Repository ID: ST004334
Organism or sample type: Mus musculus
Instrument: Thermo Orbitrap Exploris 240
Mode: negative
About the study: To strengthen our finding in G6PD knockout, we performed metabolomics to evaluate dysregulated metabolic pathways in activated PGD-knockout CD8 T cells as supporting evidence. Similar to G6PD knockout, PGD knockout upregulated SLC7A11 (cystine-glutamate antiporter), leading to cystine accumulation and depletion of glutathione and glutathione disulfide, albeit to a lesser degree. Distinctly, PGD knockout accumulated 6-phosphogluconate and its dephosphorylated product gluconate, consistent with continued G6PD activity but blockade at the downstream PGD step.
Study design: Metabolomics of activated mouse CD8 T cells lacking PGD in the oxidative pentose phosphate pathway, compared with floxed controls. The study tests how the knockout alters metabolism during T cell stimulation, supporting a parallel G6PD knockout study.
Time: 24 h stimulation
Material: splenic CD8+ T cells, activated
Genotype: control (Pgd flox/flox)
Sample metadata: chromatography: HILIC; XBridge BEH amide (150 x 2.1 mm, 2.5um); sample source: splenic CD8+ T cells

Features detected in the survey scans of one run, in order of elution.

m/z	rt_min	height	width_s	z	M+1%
840.577	2.86	1.1e5	19	1	49
840.540	2.86	8.9e4	5	1	57
598.373	2.86	8.4e4	5	-	-
894.587	2.86	8.2e4	19	1	54
856.572	2.86	7.9e4	16	1	51
580.363	2.86	7.7e4	5	-	-
883.535	2.86	6.7e4	16	1	65
685.201	2.86	6.7e4	4	-	-
437.266	2.86	6.5e4	5	-	-
547.283	2.86	6.4e4	12	1	41
790.562	2.86	6.0e4	26	-	-
816.577	2.86	5.4e4	35	1	58
540.331	2.86	5.3e4	5	-	-
832.572	2.86	4.8e4	6	-	-
882.588	2.86	4.7e4	4	-	-
858.588	2.86	4.2e4	5	-	-
580.326	2.86	3.8e4	5	-	-
893.575	2.86	3.8e4	14	-	-
610.373	2.86	3.6e4	4	-	-
606.342	2.86	3.3e4	5	-	-
817.544	2.86	3.3e4	5	-	-
918.588	2.86	3.2e4	5	-	-
867.595	2.86	3.0e4	18	-	-
804.540	2.86	3.0e4	6	-	-
542.347	2.86	3.0e4	5	-	-
554.310	2.86	2.8e4	7	-	-
854.593	2.86	2.8e4	35	-	-
870.588	2.87	2.0e5	35	-	-
806.556	2.87	6.9e4	24	1	62
654.303	2.87	2.8e4	25	-	-
73.030	2.89	5.1e5	11	-	-
127.897	2.89	8.7e4	34	-	-
71.012	2.89	4.9e4	30	-	-
214.833	2.90	1.0e5	17	-	-
194.856	2.90	5.8e4	9	-	-
212.835	2.92	9.0e4	16	-	-
216.830	2.92	3.6e4	11	-	-
80.012	2.92	3.1e4	34	-	-
196.853	2.93	4.1e4	10	-	-
132.868	2.95	2.7e5	7	-	-
766.541	2.97	2.5e5	38	1	49
750.546	2.97	9.0e4	40	-	-
868.607	2.97	3.6e4	34	-	-
73.030	2.98	4.7e5	11	-	-
790.540	2.98	8.7e4	40	-	-
157.872	2.98	5.3e4	7	-	-
227.693	3.00	1.3e5	18	-	-
125.899	3.00	1.0e5	26	-	-
255.230	3.00	6.0e4	12	-	-
114.056	3.00	2.7e4	42	-	-
370.106	3.01	4.0e5	17	1	15
88.040	3.01	9.2e4	7	-	-
155.874	3.01	8.4e4	19	-	-
307.100	3.01	3.2e4	10	-	-
846.588	3.03	1.3e5	36	-	-
93.034	3.03	4.7e4	44	-	-
375.180	3.03	3.0e4	13	-	-
132.868	3.05	4.0e5	6	-	-
108.996	3.05	2.2e5	30	-	-
871.591	3.05	1.2e5	34	1	40
582.378	3.05	4.4e4	11	-	-
780.540	3.05	4.3e4	24	-	-
716.525	3.05	4.0e4	39	-	-
834.587	3.05	4.0e4	29	1	52
159.066	3.05	3.8e4	32	-	-
74.025	3.05	3.1e4	22	-	-
134.866	3.06	9.7e4	9	-	-
136.863	3.06	7.6e4	12	-	-
558.333	3.06	4.7e4	9	-	-
530.302	3.06	3.7e4	10	-	-
289.119	3.06	2.8e4	10	-	-
342.095	3.08	1.4e5	13	2	35
307.108	3.08	7.8e4	13	-	-
227.690	3.08	6.8e4	10	-	-
896.603	3.08	4.6e4	34	-	-
289.102	3.08	4.3e4	17	-	-
307.101	3.08	4.2e4	12	-	-
157.872	3.08	4.0e4	7	-	-
310.111	3.08	3.8e4	14	-	-
346.088	3.08	3.8e4	12	-	-
279.081	3.09	1.2e5	17	-	-
75.013	3.09	3.8e4	12	-	-
343.087	3.11	5.7e5	13	1	16
192.067	3.11	4.5e5	17	1	10
98.967	3.13	4.3e5	15	-	-
125.900	3.13	2.3e5	30	-	-
685.201	3.13	8.9e4	14	1	44
387.037	3.13	3.7e4	16	-	-
763.562	3.14	9.9e4	15	-	-
795.559	3.14	5.9e4	37	-	-
199.805	3.14	4.8e4	16	-	-
307.124	3.14	3.3e4	13	-	-
761.582	3.14	2.7e4	21	-	-
73.030	3.16	4.2e5	20	-	-
197.808	3.16	8.8e4	21	-	-
195.811	3.16	7.6e4	17	-	-
132.868	3.17	5.7e5	10	-	-
173.829	3.17	2.2e5	17	-	-
136.863	3.17	1.4e5	11	-	-
818.592	3.17	8.6e4	36	1	50
